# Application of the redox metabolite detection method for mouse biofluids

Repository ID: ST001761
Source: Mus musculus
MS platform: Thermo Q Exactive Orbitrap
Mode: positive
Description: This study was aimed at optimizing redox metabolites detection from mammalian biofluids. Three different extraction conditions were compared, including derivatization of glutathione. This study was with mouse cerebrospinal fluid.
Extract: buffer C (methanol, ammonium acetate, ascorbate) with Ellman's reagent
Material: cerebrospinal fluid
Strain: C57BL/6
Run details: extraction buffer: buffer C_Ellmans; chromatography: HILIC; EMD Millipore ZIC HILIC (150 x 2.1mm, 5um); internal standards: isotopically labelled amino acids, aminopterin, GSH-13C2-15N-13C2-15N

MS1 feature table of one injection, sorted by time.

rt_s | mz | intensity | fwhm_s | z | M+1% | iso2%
292 | 230.175 | 2.3e4 | 16 | - | - | -
292 | 268.190 | 2.2e4 | 18 | - | - | -
292 | 196.126 | 2.2e4 | 21 | - | - | -
293 | 620.435 | 9.2e4 | 105 | - | - | -
293 | 241.154 | 8.6e4 | 29 | - | - | -
293 | 118.086 | 7.0e4 | 21 | - | - | -
293 | 418.932 | 5.3e4 | 41 | - | - | -
293 | 572.085 | 4.0e4 | 18 | - | - | -
293 | 222.149 | 3.9e4 | 29 | - | - | -
293 | 284.331 | 3.6e4 | 124 | - | - | -
293 | 227.175 | 3.4e4 | 38 | - | - | -
293 | 118.065 | 3.3e4 | 41 | - | - | -
293 | 186.185 | 3.1e4 | 99 | - | - | -
293 | 473.102 | 2.8e4 | 21 | - | - | -
293 | 173.119 | 2.7e4 | 13 | - | - | -
295 | 140.079 | 5.7e4 | 19 | - | - | -
295 | 154.097 | 5.1e4 | 18 | - | - | -
295 | 476.321 | 4.5e4 | 100 | - | - | -
295 | 158.090 | 4.3e4 | 22 | - | - | -
295 | 794.720 | 3.9e4 | 32 | - | - | -
295 | 199.116 | 3.9e4 | 18 | - | - | -
295 | 142.086 | 3.6e4 | 22 | - | - | -
295 | 127.050 | 2.9e4 | 18 | - | - | -
295 | 193.159 | 2.8e4 | 81 | - | - | -
295 | 223.063 | 2.2e4 | 15 | - | - | -
296 | 178.118 | 2.9e4 | 13 | - | - | -
296 | 103.054 | 2.1e4 | 10 | - | - | -
297 | 236.164 | 3.3e4 | 25 | - | - | -
297 | 278.268 | 2.6e4 | 32 | - | - | -
299 | 111.081 | 9.4e4 | 19 | - | - | -
299 | 472.339 | 6.3e4 | 83 | - | - | -
299 | 354.124 | 4.7e4 | 44 | - | - | -
299 | 149.060 | 4.1e4 | 66 | - | - | -
299 | 334.338 | 3.8e4 | 55 | - | - | -
299 | 621.439 | 3.7e4 | 192 | - | - | -
299 | 170.117 | 2.8e4 | 22 | - | - | -
299 | 464.143 | 2.7e4 | 27 | - | - | -
299 | 595.957 | 2.5e4 | 12 | - | - | -
300 | 146.117 | 9.5e4 | 18 | - | - | -
300 | 308.619 | 5.4e4 | 31 | - | - | -
300 | 90.091 | 2.6e4 | 6 | - | - | -
300 | 346.310 | 2.6e4 | 13 | - | - | -
302 | 229.154 | 3.7e4 | 15 | - | - | -
302 | 301.139 | 3.7e4 | 19 | - | - | -
302 | 198.112 | 3.5e4 | 96 | - | - | -
302 | 242.284 | 2.8e4 | 68 | - | - | -
303 | 169.085 | 3.1e4 | 10 | - | - | -
303 | 212.149 | 1.9e4 | 13 | - | - | -
305 | 848.767 | 4.6e4 | 66 | - | - | -
305 | 120.065 | 3.5e4 | 52 | - | - | -
305 | 127.075 | 3.1e4 | 15 | - | - | -
305 | 131.085 | 2.0e4 | 12 | - | - | -
306 | 252.159 | 2.7e4 | 28 | - | - | -
306 | 875.786 | 2.6e4 | 7 | - | - | -
306 | 277.237 | 2.2e4 | 24 | - | - | -
308 | 496.938 | 6.2e4 | 86 | - | - | -
308 | 143.154 | 5.6e4 | 55 | - | - | -
308 | 410.186 | 3.6e4 | 41 | - | - | -
308 | 853.888 | 3.3e4 | 64 | - | - | -
308 | 601.522 | 3.2e4 | 90 | - | - | -
308 | 138.091 | 2.9e4 | 24 | - | - | -
308 | 116.107 | 2.6e4 | 22 | - | - | -
308 | 180.159 | 2.6e4 | 62 | - | - | -
308 | 185.165 | 2.3e4 | 46 | - | - | -
308 | 121.101 | 2.3e4 | 16 | - | - | -
308 | 180.110 | 2.3e4 | 41 | - | - | -
308 | 256.175 | 2.1e4 | 21 | - | - | -
309 | 241.128 | 1.0e5 | 19 | - | - | -
309 | 400.254 | 4.3e4 | 204 | - | - | -
309 | 159.157 | 3.9e4 | 93 | - | - | -
309 | 510.311 | 3.7e4 | 135 | - | - | -
309 | 305.303 | 3.6e4 | 101 | - | - | -
309 | 686.199 | 2.8e4 | 10 | - | - | -
309 | 422.383 | 2.8e4 | 44 | - | - | -
309 | 197.153 | 2.8e4 | 172 | - | - | -
309 | 103.955 | 2.1e4 | 6 | - | - | -
311 | 151.112 | 4.4e4 | 311 | - | - | -
311 | 352.123 | 3.9e4 | 35 | - | - | -
311 | 236.113 | 2.5e4 | 33 | - | - | -
312 | 570.456 | 5.2e4 | 89 | - | - | -
312 | 263.110 | 4.0e4 | 22 | - | - | -
312 | 374.105 | 3.4e4 | 46 | - | - | -
312 | 225.196 | 3.3e4 | 78 | - | - | -
312 | 849.771 | 3.1e4 | 59 | - | - | -
312 | 75.093 | 2.9e4 | 62 | - | - | -
312 | 496.420 | 2.9e4 | 16 | - | - | -
312 | 280.104 | 2.7e4 | 15 | - | - | -
312 | 752.513 | 2.6e4 | 10 | - | - | -
312 | 252.123 | 2.6e4 | 55 | - | - | -
312 | 344.227 | 2.6e4 | 12 | - | - | -
312 | 823.756 | 2.6e4 | 13 | - | - | -
312 | 425.364 | 2.5e4 | 6 | - | - | -
312 | 240.180 | 2.4e4 | 41 | - | - | -
312 | 142.086 | 2.4e4 | 19 | - | - | -
314 | 286.185 | 5.5e4 | 22 | - | - | -
314 | 315.164 | 5.1e4 | 22 | - | - | -
314 | 139.018 | 4.7e4 | 62 | - | - | -
314 | 138.043 | 3.7e4 | 15 | - | - | -
314 | 931.849 | 3.6e4 | 64 | - | - | -
314 | 283.139 | 3.3e4 | 15 | - | - | -
